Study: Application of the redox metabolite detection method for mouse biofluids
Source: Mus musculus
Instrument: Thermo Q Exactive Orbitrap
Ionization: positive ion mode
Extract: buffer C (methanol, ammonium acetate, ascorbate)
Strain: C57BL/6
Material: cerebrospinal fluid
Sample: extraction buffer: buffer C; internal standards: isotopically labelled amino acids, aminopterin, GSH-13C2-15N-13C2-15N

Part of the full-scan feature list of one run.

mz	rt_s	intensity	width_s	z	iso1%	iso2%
163.112	809	1.7e4	18	-	-	-
121.040	811	2.9e4	137	-	-	-
448.290	811	2.4e4	18	-	-	-
316.187	811	2.3e4	13	-	-	-
225.196	811	2.3e4	9	-	-	-
198.112	811	2.2e4	9	-	-	-
220.919	811	2.1e4	22	-	-	-
239.127	811	2.0e4	11	-	-	-
237.169	811	1.9e4	11	-	-	-
250.891	811	1.9e4	28	-	-	-
168.138	811	1.6e4	18	-	-	-
141.127	811	1.4e4	9	-	-	-
96.957	813	6.3e4	402	-	-	-
268.190	813	2.4e4	9	-	-	-
539.163	813	1.8e4	11	-	-	-
400.885	813	1.7e4	11	-	-	-
140.118	813	1.3e4	11	-	-	-
203.143	815	1.7e4	15	-	-	-
156.102	815	1.5e4	20	-	-	-
832.238	817	2.8e4	13	-	-	-
178.123	817	2.1e4	15	-	-	-
174.001	817	1.7e4	22	-	-	-
405.299	817	1.7e4	9	-	-	-
139.075	820	2.7e4	50	-	-	-
230.175	820	2.0e4	9	-	-	-
378.900	820	1.9e4	11	-	-	-
142.086	820	1.9e4	18	-	-	-
140.971	820	1.6e4	11	-	-	-
362.210	820	1.5e4	11	-	-	-
84.044	820	1.5e4	13	-	-	-
166.097	820	1.5e4	11	-	-	-
87.044	820	1.5e4	15	-	-	-
170.117	820	1.4e4	9	-	-	-
305.268	820	1.2e4	13	-	-	-
340.882	822	2.3e4	24	-	-	-
154.086	822	2.2e4	20	-	-	-
332.005	822	1.8e4	15	-	-	-
183.138	822	1.8e4	13	-	-	-
157.028	822	1.6e4	11	-	-	-
212.986	822	1.5e4	9	-	-	-
220.925	822	1.3e4	9	-	-	-
140.959	824	3.6e4	203	-	-	-
158.118	824	2.2e4	15	-	-	-
170.925	824	1.8e4	11	-	-	-
199.133	824	1.3e4	18	-	-	-
165.087	826	3.6e4	11	-	-	-
316.188	826	3.2e4	28	-	-	-
203.183	826	2.7e4	9	-	-	-
167.154	826	2.2e4	13	-	-	-
141.066	826	1.9e4	11	-	-	-
166.107	826	1.6e4	9	-	-	-
163.112	826	1.5e4	9	-	-	-
241.154	828	3.8e4	24	-	-	-
620.435	828	3.2e4	20	-	-	-
185.092	828	3.0e4	15	-	-	-
360.362	828	2.9e4	15	-	-	-
200.164	828	2.8e4	51	-	-	-
327.077	828	2.4e4	185	-	-	-
260.912	828	2.3e4	13	-	-	-
482.404	828	1.9e4	13	-	-	-
400.885	828	1.8e4	24	-	-	-
415.042	828	1.7e4	9	-	-	-
448.290	828	1.7e4	9	-	-	-
182.009	828	1.5e4	15	-	-	-
136.062	831	3.5e4	128	-	-	-
266.914	831	2.8e4	31	-	-	-
403.305	831	2.7e4	44	-	-	-
124.041	831	2.6e4	88	-	-	-
256.983	831	2.3e4	26	-	-	-
183.101	831	1.9e4	24	-	-	-
760.217	831	1.9e4	9	-	-	-
177.039	833	3.7e4	13	-	-	-
156.102	833	3.0e4	12	-	-	-
180.087	833	2.9e4	45	-	-	-
304.899	833	2.6e4	37	-	-	-
195.974	833	2.5e4	66	-	-	-
116.053	833	2.0e4	9	-	-	-
230.175	833	1.8e4	9	-	-	-
261.121	833	1.8e4	67	-	-	-
394.352	833	1.3e4	9	-	-	-
83.060	835	2.6e4	111	-	-	-
333.334	837	2.0e4	49	-	-	-
98.984	839	3.9e4	26	-	-	-
416.373	839	2.9e4	194	-	-	-
122.096	839	2.3e4	60	-	-	-
279.180	839	2.0e4	15	-	-	-
116.002	839	1.9e4	34	-	-	-
362.211	839	1.8e4	45	-	-	-
238.180	839	1.6e4	19	-	-	-
166.086	839	1.3e4	10	-	-	-
144.102	839	1.2e4	12	-	-	-
174.998	841	2.6e4	55	-	-	-
172.141	841	2.0e4	27	-	-	-
297.040	841	1.7e4	22	-	-	-
158.173	841	1.7e4	14	-	-	-
150.091	841	1.6e4	20	-	-	-
196.980	841	1.5e4	26	-	-	-
145.122	843	2.1e4	8	-	-	-
326.146	843	1.6e4	16	-	-	-
154.123	844	2.7e4	29	-	-	-
125.038	844	2.6e4	15	-	-	-
125.060	844	2.1e4	39	-	-	-
195.138	844	2.0e4	52	-	-	-
266.078	844	2.0e4	22	-	-	-
99.055	844	1.5e4	11	-	-	-
166.046	844	1.4e4	12	-	-	-
164.107	844	1.3e4	13	-	-	-
129.102	846	3.9e4	25	-	-	-
129.066	846	2.3e4	94	-	-	-
214.180	846	2.2e4	111	-	-	-
234.134	846	1.7e4	16	-	-	-
217.180	846	1.6e4	37	-	-	-
468.389	846	1.3e4	11	-	-	-
169.095	848	5.6e4	21	-	-	-
199.091	848	3.9e4	22	-	-	-
226.086	848	2.5e4	18	-	-	-
157.028	848	1.8e4	42	-	-	-
156.077	848	1.7e4	23	-	-	-
98.984	849	3.9e4	11	-	-	-
223.096	849	2.0e4	35	-	-	-
200.172	849	1.9e4	42	-	-	-
182.009	849	1.8e4	41	-	-	-
116.107	849	1.7e4	24	-	-	-
292.908	849	1.2e4	14	-	-	-
231.069	851	4.1e4	22	-	-	-
177.109	851	2.4e4	21	-	-	-
133.101	851	2.0e4	41	-	-	-
239.083	851	1.9e4	14	-	-	-
111.080	851	1.9e4	12	-	-	-
221.074	851	1.9e4	32	-	-	-
457.157	851	1.4e4	13	-	-	-
305.268	851	1.4e4	12	-	-	-
261.946	851	1.3e4	23	-	-	-
557.246	852	3.1e4	33	-	-	-
488.357	852	2.7e4	65	-	-	-
204.087	852	2.6e4	80	-	-	-
409.183	852	2.3e4	58	-	-	-
435.300	852	2.3e4	89	-	-	-
84.081	852	2.2e4	22	-	-	-
312.167	852	1.9e4	17	-	-	-
212.164	852	1.9e4	69	-	-	-
267.112	852	1.8e4	21	-	-	-
164.921	852	1.6e4	33	-	-	-
165.091	852	1.6e4	12	-	-	-
355.154	852	1.3e4	17	-	-	-
220.925	852	1.3e4	20	-	-	-
136.076	854	2.3e4	74	-	-	-
832.238	854	1.8e4	24	-	-	-
358.200	854	1.7e4	6	-	-	-
327.252	855	2.0e4	27	-	-	-
288.195	855	1.6e4	21	-	-	-
278.268	857	2.1e4	74	-	-	-
182.024	857	1.9e4	59	-	-	-
196.967	857	1.9e4	9	-	-	-
223.169	857	1.7e4	82	-	-	-
159.157	857	1.6e4	36	-	-	-
432.237	857	1.3e4	23	-	-	-
293.174	857	1.3e4	50	-	-	-
403.305	858	2.7e4	87	-	-	-
165.087	858	2.6e4	51	-	-	-
418.893	858	1.9e4	21	-	-	-
444.331	858	1.8e4	26	-	-	-
198.112	858	1.7e4	24	-	-	-
424.363	858	1.7e4	12	-	-	-
277.179	858	1.6e4	11	-	-	-
400.350	858	1.5e4	11	-	-	-
136.112	858	1.5e4	18	-	-	-
117.070	858	1.3e4	11	-	-	-
246.181	860	6.7e4	21	-	-	-
353.120	860	3.1e4	80	-	-	-
664.461	860	2.6e4	42	-	-	-
116.053	860	2.3e4	146	-	-	-
230.139	860	1.4e4	35	-	-	-
197.117	861	2.4e4	52	-	-	-
125.107	861	2.0e4	17	-	-	-
155.047	861	1.6e4	25	-	-	-
308.279	861	1.5e4	24	-	-	-
125.038	863	2.9e4	11	-	-	-
98.984	863	2.9e4	6	-	-	-
151.075	863	2.0e4	56	-	-	-
167.143	863	1.6e4	42	-	-	-
278.902	863	1.5e4	44	-	-	-
375.925	863	1.3e4	12	-	-	-
476.394	864	2.5e4	38	-	-	-
177.112	864	1.9e4	32	-	-	-
374.857	864	1.3e4	14	-	-	-
155.070	864	1.2e4	11	-	-	-
576.410	866	3.9e4	45	-	-	-
532.384	866	3.6e4	125	-	-	-
572.487	866	2.7e4	51	-	-	-
526.431	866	2.6e4	50	-	-	-
360.362	866	2.2e4	33	-	-	-
137.071	866	2.2e4	80	-	-	-
415.211	866	2.1e4	119	-	-	-
375.902	866	2.0e4	21	-	-	-
378.874	866	1.9e4	18	-	-	-
152.071	866	1.9e4	35	-	-	-
394.352	866	1.9e4	26	-	-	-
173.117	866	1.8e4	49	-	-	-
314.146	866	1.8e4	30	-	-	-
